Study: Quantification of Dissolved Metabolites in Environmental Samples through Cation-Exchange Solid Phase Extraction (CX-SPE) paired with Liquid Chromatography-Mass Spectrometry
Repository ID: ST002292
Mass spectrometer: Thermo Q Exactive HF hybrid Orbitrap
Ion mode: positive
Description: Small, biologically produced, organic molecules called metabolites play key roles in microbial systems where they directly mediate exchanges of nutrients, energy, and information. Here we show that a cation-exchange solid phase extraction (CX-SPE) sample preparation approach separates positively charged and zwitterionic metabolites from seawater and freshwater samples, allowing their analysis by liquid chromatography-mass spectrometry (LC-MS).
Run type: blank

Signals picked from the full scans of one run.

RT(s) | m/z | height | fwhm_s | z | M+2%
903 | 105.045 | 5.6e4 | 33 | - | -
903 | 536.165 | 1.5e4 | 28 | - | -
903 | 90.055 | 1.3e4 | 54 | - | -
904 | 346.844 | 4.8e4 | 26 | - | -
904 | 426.801 | 4.3e4 | 16 | - | -
904 | 300.844 | 4.1e4 | 21 | - | -
904 | 205.947 | 2.0e4 | 57 | - | -
904 | 362.847 | 1.6e4 | 18 | - | -
904 | 482.796 | 1.5e4 | 15 | - | -
904 | 308.848 | 1.4e4 | 40 | - | -
905 | 495.958 | 2.5e4 | 19 | - | -
905 | 276.975 | 1.7e4 | 14 | - | -
905 | 542.819 | 1.4e4 | 76 | - | -
905 | 86.097 | 1.4e4 | 40 | - | -
906 | 322.826 | 2.7e4 | 27 | - | -
906 | 86.072 | 1.3e4 | 72 | - | -
907 | 166.916 | 4.2e4 | 80 | - | -
907 | 420.877 | 2.4e4 | 84 | - | -
909 | 562.809 | 1.6e4 | 13 | - | -
909 | 275.278 | 1.3e4 | 43 | - | -
910 | 397.990 | 1.6e4 | 26 | - | -
910 | 121.076 | 1.4e4 | 6 | - | -
910 | 131.118 | 1.3e4 | 27 | - | -
911 | 412.816 | 2.3e4 | 25 | - | -
911 | 262.872 | 2.2e4 | 42 | - | -
911 | 342.900 | 2.0e4 | 62 | - | -
911 | 276.897 | 1.4e4 | 25 | - | -
912 | 376.008 | 5.1e4 | 43 | - | -
912 | 360.868 | 2.7e4 | 52 | - | -
912 | 245.079 | 2.0e4 | 103 | - | -
912 | 498.855 | 1.7e4 | 52 | - | -
913 | 220.887 | 4.0e4 | 81 | - | -
913 | 156.949 | 1.6e4 | 49 | - | -
913 | 326.851 | 1.6e4 | 41 | - | -
913 | 517.940 | 1.4e4 | 12 | - | -
913 | 150.091 | 1.4e4 | 202 | - | -
913 | 238.889 | 1.3e4 | 20 | - | -
914 | 328.843 | 1.6e4 | 53 | - | -
914 | 206.909 | 1.5e4 | 68 | - | -
914 | 224.876 | 1.4e4 | 51 | - | -
916 | 405.200 | 3.9e4 | 57 | - | -
916 | 382.850 | 1.6e4 | 47 | - | -
917 | 222.879 | 3.2e4 | 57 | - | -
921 | 193.095 | 2.1e4 | 56 | - | -
922 | 289.971 | 1.2e4 | 13 | - | -
924 | 292.036 | 2.0e4 | 215 | - | -
924 | 314.018 | 1.3e4 | 32 | - | -
925 | 198.185 | 1.2e4 | 41 | - | -
927 | 89.060 | 1.3e4 | 104 | - | -
929 | 393.291 | 1.3e4 | 57 | - | -
929 | 134.071 | 1.3e4 | 21 | - | -
929 | 101.079 | 1.2e4 | 73 | - | -
932 | 335.978 | 1.5e4 | 112 | - | -
932 | 304.175 | 1.2e4 | 35 | - | -
936 | 294.952 | 5.4e4 | 340 | - | -
940 | 520.837 | 1.9e4 | 58 | - | -
940 | 338.885 | 1.3e4 | 55 | - | -
945 | 230.150 | 1.3e4 | 10 | - | -
948 | 268.250 | 1.5e4 | 37 | - | -
948 | 102.034 | 1.4e4 | 16 | - | -
948 | 352.260 | 1.4e4 | 33 | - | -
948 | 415.211 | 1.3e4 | 12 | - | -
949 | 442.859 | 2.1e4 | 61 | - | -
950 | 229.199 | 1.2e4 | 13 | - | -
951 | 213.094 | 1.7e4 | 12 | - | -
952 | 286.849 | 1.8e4 | 12 | - | -
952 | 217.107 | 1.3e4 | 48 | - | -
953 | 105.045 | 4.7e4 | 37 | - | -
953 | 313.996 | 1.4e4 | 62 | - | -
955 | 380.874 | 1.2e4 | 10 | - | -
955 | 384.221 | 1.2e4 | 6 | - | -
956 | 163.012 | 1.2e4 | 12 | - | -
957 | 239.149 | 1.3e4 | 89 | - | -
958 | 191.018 | 1.3e4 | 46 | - | -
958 | 393.291 | 1.2e4 | 22 | - | -
962 | 126.078 | 1.8e4 | 68 | - | -
962 | 106.066 | 1.8e4 | 22 | - | -
962 | 84.081 | 1.4e4 | 29 | - | -
963 | 96.056 | 5.1e4 | 22 | - | -
963 | 70.041 | 1.9e4 | 32 | - | -
963 | 85.051 | 1.7e4 | 21 | - | -
963 | 144.081 | 1.4e4 | 38 | - | -
963 | 120.081 | 1.4e4 | 33 | - | -
963 | 134.097 | 1.3e4 | 33 | - | -
964 | 112.062 | 4.1e4 | 19 | - | -
965 | 212.074 | 4.5e4 | 22 | - | -
965 | 97.051 | 1.9e4 | 24 | - | -
965 | 474.894 | 1.3e4 | 40 | - | -
966 | 86.097 | 1.3e4 | 38 | - | -
966 | 328.843 | 1.3e4 | 16 | - | -
967 | 183.102 | 1.3e4 | 26 | - | -
967 | 98.097 | 1.2e4 | 47 | - | -
969 | 171.102 | 1.2e4 | 8 | - | -
972 | 169.002 | 1.4e4 | 99 | - | -
973 | 208.934 | 4.3e4 | 81 | - | -
973 | 144.113 | 1.5e4 | 183 | - | -
973 | 148.112 | 1.4e4 | 81 | - | -
973 | 180.102 | 1.2e4 | 52 | - | -
974 | 207.018 | 5.1e4 | 83 | - | -
975 | 139.988 | 6.3e4 | 76 | - | -
975 | 186.953 | 2.7e4 | 57 | - | -
976 | 224.881 | 1.8e4 | 28 | - | -
976 | 232.912 | 1.8e4 | 64 | - | -
976 | 213.094 | 1.5e4 | 170 | - | -
976 | 264.846 | 1.4e4 | 15 | - | -
976 | 393.291 | 1.3e4 | 20 | - | -
977 | 214.984 | 3.1e4 | 66 | - | -
977 | 165.991 | 1.6e4 | 63 | - | -
977 | 532.439 | 1.4e4 | 18 | - | -
977 | 118.117 | 1.3e4 | 114 | - | -
977 | 450.341 | 1.2e4 | 27 | - | -
978 | 200.968 | 2.4e4 | 74 | - | -
978 | 180.982 | 2.1e4 | 66 | - | -
978 | 270.909 | 1.4e4 | 64 | - | -
979 | 193.002 | 5.4e4 | 72 | - | -
979 | 105.045 | 4.5e4 | 10 | - | -
979 | 209.013 | 2.2e4 | 66 | - | -
979 | 158.986 | 1.8e4 | 71 | - | -
979 | 141.983 | 2.6e4 | 74 | - | -
979 | 222.950 | 1.8e4 | 96 | - | -
979 | 179.064 | 1.5e4 | 166 | - | -
979 | 188.948 | 1.2e4 | 26 | - | -
980 | 178.986 | 4.7e4 | 79 | - | -
980 | 156.991 | 4.1e4 | 88 | - | -
980 | 162.907 | 2.1e4 | 27 | - | -
980 | 194.997 | 2.1e4 | 68 | - | -
980 | 536.165 | 1.3e4 | 52 | - | -
980 | 352.260 | 1.3e4 | 60 | - | -
982 | 230.916 | 4.4e4 | 91 | - | -
982 | 184.889 | 4.0e4 | 34 | - | -
982 | 210.930 | 1.8e4 | 82 | - | -
982 | 216.979 | 1.5e4 | 49 | - | -
982 | 188.128 | 1.2e4 | 6 | - | -
984 | 142.098 | 1.5e4 | 79 | - | -
986 | 115.964 | 2.3e4 | 57 | - | -
987 | 164.971 | 2.1e4 | 72 | - | -
987 | 338.885 | 1.3e4 | 27 | - | -
991 | 276.962 | 2.1e4 | 24 | - | -
991 | 232.998 | 1.5e4 | 69 | - | -
991 | 108.081 | 1.5e4 | 312 | - | -
992 | 130.098 | 1.5e4 | 77 | - | -
993 | 447.347 | 1.3e4 | 71 | - | -
994 | 239.149 | 1.2e4 | 72 | - | -
996 | 86.072 | 1.5e4 | 46 | - | -
997 | 250.025 | 3.3e4 | 63 | - | -
997 | 188.128 | 1.3e4 | 53 | - | -
998 | 126.970 | 4.5e4 | 61 | - | -
998 | 254.980 | 2.1e4 | 49 | - | -
1000 | 102.034 | 1.2e4 | 21 | - | -
1002 | 184.170 | 1.3e4 | 49 | - | -
1003 | 382.877 | 2.9e4 | 229 | - | -
1003 | 298.944 | 1.3e4 | 28 | - | -
1003 | 208.939 | 1.2e4 | 5 | - | -
1004 | 304.175 | 1.3e4 | 31 | - | -
1007 | 189.020 | 2.5e4 | 39 | - | -
1008 | 244.933 | 3.5e4 | 213 | - | -
1008 | 536.165 | 1.7e4 | 60 | - | -
1009 | 105.045 | 3.8e4 | 8 | - | -
1009 | 97.051 | 1.9e4 | 26 | - | -
1009 | 142.004 | 1.4e4 | 122 | - | -
1009 | 369.101 | 1.4e4 | 12 | - | -
1009 | 120.081 | 1.3e4 | 18 | - | -
1009 | 98.097 | 1.2e4 | 31 | - | -
1009 | 167.154 | 1.2e4 | 23 | - | -
1010 | 112.062 | 5.7e4 | 16 | - | -
1010 | 212.074 | 4.8e4 | 30 | - | -
1010 | 70.041 | 1.8e4 | 18 | - | -
1010 | 108.045 | 1.6e4 | 33 | - | -
1010 | 85.051 | 1.5e4 | 31 | - | -
1010 | 144.081 | 1.5e4 | 32 | - | -
1010 | 101.079 | 1.3e4 | 121 | - | -
1011 | 391.961 | 1.6e4 | 77 | - | -
1011 | 134.097 | 1.3e4 | 15 | - | -
1012 | 133.097 | 3.2e4 | 63 | - | -
1012 | 396.916 | 3.0e4 | 229 | - | -
1012 | 542.820 | 1.4e4 | 25 | - | -
1013 | 393.291 | 1.5e4 | 28 | - | -
1013 | 106.065 | 1.3e4 | 20 | - | -
1014 | 105.045 | 4.0e4 | 7 | - | -
1015 | 165.102 | 1.3e4 | 107 | - | -
1016 | 217.107 | 1.2e4 | 38 | - | -
1020 | 128.071 | 1.2e4 | 19 | - | -
1021 | 105.045 | 4.0e4 | 8 | - | -
1021 | 148.112 | 1.5e4 | 107 | - | -
1021 | 181.170 | 1.3e4 | 121 | - | -
1021 | 89.060 | 1.2e4 | 17 | - | -
1022 | 353.936 | 1.3e4 | 20 | - | -
1022 | 158.096 | 1.2e4 | 31 | - | -
1024 | 340.042 | 1.5e4 | 69 | - | -
1024 | 115.050 | 1.2e4 | 34 | - | -
1027 | 102.034 | 1.3e4 | 37 | - | -
1028 | 314.018 | 1.4e4 | 83 | - | -
1028 | 152.047 | 1.2e4 | 131 | - | -
1030 | 266.915 | 2.7e4 | 235 | - | -
1034 | 61.061 | 4.8e4 | 707 | - | -
1034 | 105.045 | 4.0e4 | 12 | - | -
1034 | 276.962 | 1.6e4 | 35 | - | -
1035 | 452.322 | 1.4e4 | 125 | - | -
1036 | 369.101 | 1.4e4 | 15 | - | -
1038 | 86.072 | 1.3e4 | 8 | - | -
1040 | 482.836 | 1.2e4 | 37 | - | -
1041 | 224.881 | 1.6e4 | 15 | - | -
1041 | 498.855 | 1.3e4 | 44 | - | -
1044 | 304.899 | 2.5e4 | 149 | - | -
1044 | 450.341 | 1.2e4 | 11 | - | -
1047 | 176.139 | 1.7e4 | 389 | - | -
1047 | 232.998 | 1.3e4 | 38 | - | -
1048 | 105.045 | 3.7e4 | 6 | - | -
1048 | 278.903 | 3.3e4 | 376 | - | -
1049 | 492.324 | 1.2e4 | 19 | - | -
1049 | 206.046 | 1.2e4 | 59 | - | -
1050 | 312.276 | 1.3e4 | 81 | - | -
1051 | 474.894 | 1.5e4 | 73 | - | -
1051 | 486.865 | 1.2e4 | 7 | - | -
1052 | 401.887 | 1.9e4 | 181 | - | -
1053 | 322.910 | 4.6e4 | 281 | - | -
1053 | 366.874 | 1.6e4 | 241 | - | -
1053 | 86.097 | 1.3e4 | 64 | - | -
1053 | 140.143 | 1.2e4 | 9 | - | -
1054 | 89.060 | 1.3e4 | 87 | - | -
1054 | 128.071 | 1.2e4 | 9 | - | -
1055 | 506.852 | 1.6e4 | 228 | - | -
1056 | 217.107 | 1.2e4 | 48 | - | -
1057 | 212.074 | 3.2e4 | 7 | - | -
1057 | 115.050 | 1.2e4 | 35 | - | -
1058 | 399.891 | 2.3e4 | 131 | - | -
1060 | 464.842 | 1.7e4 | 173 | - | -
1061 | 142.098 | 1.4e4 | 20 | - | -
1062 | 168.069 | 1.4e4 | 31 | - | -
1062 | 321.914 | 1.4e4 | 231 | - | -
1063 | 61.068 | 3.9e4 | 485 | - | -
1065 | 101.035 | 1.3e4 | 26 | - | -
1067 | 133.064 | 1.3e4 | 39 | - | -
1073 | 353.936 | 1.2e4 | 78 | - | -
1074 | 445.383 | 1.3e4 | 23 | - | -
1075 | 416.373 | 1.6e4 | 174 | - | -
1075 | 224.100 | 1.4e4 | 66 | - | -
1077 | 134.071 | 1.2e4 | 5 | - | -
1079 | 212.074 | 3.5e4 | 27 | - | -
1079 | 90.055 | 1.2e4 | 14 | - | -
1080 | 422.869 | 3.9e4 | 286 | - | -
1080 | 344.892 | 2.9e4 | 236 | - | -
1080 | 308.886 | 1.2e4 | 9 | - | -
1081 | 452.322 | 1.4e4 | 181 | - | -
1083 | 299.258 | 1.3e4 | 49 | - | -
1084 | 313.176 | 1.2e4 | 4 | - | -
1085 | 536.165 | 1.6e4 | 43 | - | -
1086 | 482.836 | 1.3e4 | 47 | - | -
1088 | 105.045 | 3.9e4 | 4 | - | -
1088 | 218.936 | 3.1e4 | 374 | - | -
1088 | 268.250 | 1.5e4 | 146 | - | -
1091 | 105.045 | 3.8e4 | 5 | - | -
1092 | 150.103 | 1.4e4 | 17 | - | -
1094 | 184.170 | 1.2e4 | 73 | - | -
1098 | 105.045 | 3.6e4 | 5 | - | -
1100 | 382.849 | 1.3e4 | 24 | - | -
1100 | 462.146 | 1.2e4 | 41 | - | -
1102 | 102.034 | 1.4e4 | 42 | - | -
1103 | 158.986 | 1.3e4 | 9 | - | -
1106 | 352.259 | 1.3e4 | 35 | - | -
1106 | 158.096 | 1.2e4 | 27 | - | -
1107 | 112.062 | 4.6e4 | 19 | - | -
1107 | 120.056 | 2.3e4 | 26 | - | -
1107 | 144.081 | 1.7e4 | 28 | - | -
1107 | 134.096 | 1.6e4 | 10 | - | -
1107 | 98.097 | 1.2e4 | 92 | - | -
1108 | 105.045 | 3.5e4 | 5 | - | -
1109 | 444.852 | 1.3e4 | 145 | - | -
1109 | 220.925 | 1.3e4 | 18 | - | -
1109 | 158.913 | 1.2e4 | 20 | - | -
1109 | 313.176 | 1.2e4 | 75 | - | -
1110 | 150.103 | 1.3e4 | 12 | - | -
1111 | 105.045 | 3.4e4 | 11 | - | -
1111 | 70.041 | 1.7e4 | 30 | - | -
1111 | 108.045 | 1.6e4 | 85 | - | -
1111 | 322.867 | 1.3e4 | 63 | - | -
1113 | 393.291 | 1.3e4 | 119 | - | -
1113 | 304.175 | 1.3e4 | 29 | - | -
1114 | 404.859 | 1.9e4 | 223 | - | -
1114 | 273.146 | 1.3e4 | 13 | - | -
1116 | 84.081 | 1.4e4 | 33 | - | -
1116 | 304.860 | 1.2e4 | 16 | - | -
1117 | 296.052 | 4.7e4 | 374 | - | -
1118 | 193.134 | 1.4e4 | 8 | - | -
1118 | 313.996 | 1.4e4 | 26 | - | -
1118 | 86.097 | 1.3e4 | 41 | - | -
1118 | 542.819 | 1.3e4 | 7 | - | -
1120 | 165.102 | 1.5e4 | 28 | - | -
1123 | 105.045 | 3.2e4 | 5 | - | -
1124 | 288.290 | 1.3e4 | 33 | - | -
1124 | 178.035 | 1.2e4 | 23 | - | -
1125 | 256.059 | 3.6e4 | 383 | - | -
1125 | 492.324 | 1.3e4 | 77 | - | -
1125 | 125.096 | 1.2e4 | 27 | - | -
1126 | 111.081 | 1.3e4 | 72 | - | -
1126 | 542.819 | 1.2e4 | 10 | - | -
1128 | 222.950 | 1.2e4 | 6 | - | -
1129 | 105.045 | 3.4e4 | 13 | - | -
1129 | 536.165 | 1.3e4 | 15 | - | -
1129 | 398.840 | 1.3e4 | 27 | - | -
1130 | 224.100 | 1.5e4 | 81 | - | -
1130 | 391.961 | 1.2e4 | 11 | - | -
1132 | 252.025 | 2.8e4 | 373 | - | -
1132 | 252.928 | 1.3e4 | 52 | - | -
1132 | 438.846 | 1.3e4 | 26 | - | -
1134 | 397.990 | 1.2e4 | 5 | - | -
1134 | 113.091 | 1.2e4 | 26 | - | -
1134 | 188.128 | 1.2e4 | 84 | - | -
1136 | 115.050 | 1.2e4 | 40 | - | -
1137 | 82.945 | 2.5e4 | 346 | - | -
1138 | 147.055 | 1.6e4 | 485 | - | -
1141 | 536.165 | 1.4e4 | 114 | - | -
1142 | 442.274 | 1.3e4 | 21 | - | -
1143 | 239.149 | 1.3e4 | 19 | - | -
1146 | 438.846 | 1.5e4 | 21 | - | -
1146 | 135.067 | 1.2e4 | 40 | - | -
1148 | 105.045 | 3.2e4 | 9 | - | -
1148 | 447.347 | 1.2e4 | 102 | - | -
1148 | 180.982 | 1.2e4 | 53 | - | -
1152 | 140.959 | 4.0e4 | 383 | - | -
1152 | 213.094 | 1.4e4 | 147 | - | -
1153 | 150.103 | 1.4e4 | 98 | - | -
1153 | 158.986 | 1.3e4 | 18 | - | -
1153 | 118.117 | 1.3e4 | 32 | - | -
1153 | 397.398 | 1.2e4 | 10 | - | -
1154 | 102.034 | 1.6e4 | 33 | - | -
1154 | 206.909 | 1.5e4 | 182 | - | -
1154 | 268.250 | 1.3e4 | 10 | - | -
1154 | 548.865 | 1.3e4 | 15 | - | -
1154 | 393.291 | 1.2e4 | 34 | - | -
1157 | 270.909 | 1.3e4 | 25 | - | -
1158 | 271.227 | 1.2e4 | 34 | - | -
1159 | 340.041 | 1.5e4 | 176 | - | -
1159 | 442.274 | 1.5e4 | 32 | - | -
1159 | 179.064 | 1.4e4 | 89 | - | -
1160 | 105.045 | 3.9e4 | 11 | - | -
1160 | 362.023 | 3.7e4 | 291 | - | -
1160 | 209.013 | 1.3e4 | 21 | - | -
1160 | 160.901 | 1.2e4 | 69 | - | -
1161 | 444.851 | 1.2e4 | 21 | - | -
1164 | 105.045 | 2.9e4 | 11 | - | -
1164 | 412.390 | 1.5e4 | 37 | - | -
1164 | 98.985 | 1.2e4 | 35 | - | -
1169 | 118.117 | 1.5e4 | 10 | - | -
1174 | 105.045 | 2.8e4 | 6 | - | -
1176 | 174.113 | 1.3e4 | 34 | - | -
1179 | 136.062 | 1.3e4 | 63 | - | -
1180 | 112.062 | 4.4e4 | 20 | - | -
1180 | 120.056 | 2.6e4 | 22 | - | -
1180 | 371.197 | 1.2e4 | 6 | - | -
1181 | 322.867 | 1.5e4 | 112 | - | -
1181 | 447.347 | 1.3e4 | 39 | - | -
1181 | 181.170 | 1.2e4 | 19 | - | -
1182 | 101.079 | 1.4e4 | 79 | - | -
1182 | 101.035 | 1.3e4 | 80 | - | -
1185 | 113.091 | 1.5e4 | 32 | - | -
1185 | 194.997 | 1.4e4 | 96 | - | -
1185 | 154.086 | 1.4e4 | 20 | - | -
1185 | 270.894 | 1.3e4 | 51 | - | -
1185 | 134.071 | 1.2e4 | 38 | - | -
1185 | 452.881 | 1.2e4 | 48 | - | -
1185 | 206.046 | 1.2e4 | 49 | - | -
1186 | 402.016 | 2.1e4 | 195 | - | -
1186 | 108.081 | 1.6e4 | 24 | - | -
1186 | 273.146 | 1.4e4 | 53 | - | -
1186 | 235.921 | 1.2e4 | 12 | - | -
1187 | 416.373 | 1.4e4 | 29 | - | -
1188 | 105.045 | 3.1e4 | 16 | - | -
1189 | 166.975 | 4.5e4 | 385 | - | -
1189 | 175.119 | 2.3e4 | 41 | - | -
1189 | 84.081 | 1.2e4 | 25 | - | -
1190 | 398.841 | 1.8e4 | 127 | - | -
1190 | 548.865 | 1.4e4 | 43 | - | -
1190 | 167.093 | 1.2e4 | 10 | - | -
1190 | 335.978 | 1.2e4 | 8 | - | -
1191 | 181.122 | 1.3e4 | 27 | - | -
1191 | 155.107 | 1.3e4 | 141 | - | -
1192 | 184.170 | 1.5e4 | 99 | - | -
1192 | 141.102 | 1.4e4 | 31 | - | -
1194 | 300.885 | 3.7e4 | 290 | - | -
1194 | 156.102 | 1.2e4 | 26 | - | -
1194 | 134.071 | 1.2e4 | 45 | - | -
1195 | 286.859 | 2.7e4 | 196 | - | -
1195 | 353.936 | 1.5e4 | 97 | - | -
1195 | 86.097 | 1.4e4 | 22 | - | -
1195 | 188.128 | 1.3e4 | 52 | - | -
1195 | 89.060 | 1.2e4 | 74 | - | -
1196 | 382.849 | 1.4e4 | 161 | - | -
1203 | 105.045 | 3.0e4 | 21 | - | -
1205 | 317.997 | 1.3e4 | 26 | - | -
1207 | 217.107 | 1.2e4 | 26 | - | -
1208 | 180.982 | 1.6e4 | 41 | - | -
1209 | 416.373 | 1.2e4 | 13 | - | -
1209 | 397.990 | 1.2e4 | 7 | - | -
1210 | 274.936 | 1.8e4 | 80 | - | -
1210 | 304.175 | 1.3e4 | 29 | - | -
1211 | 328.843 | 2.0e4 | 196 | - | -
1212 | 174.113 | 1.4e4 | 36 | - | -
1212 | 474.268 | 1.3e4 | 32 | - | -
1212 | 97.051 | 1.3e4 | 13 | - | -
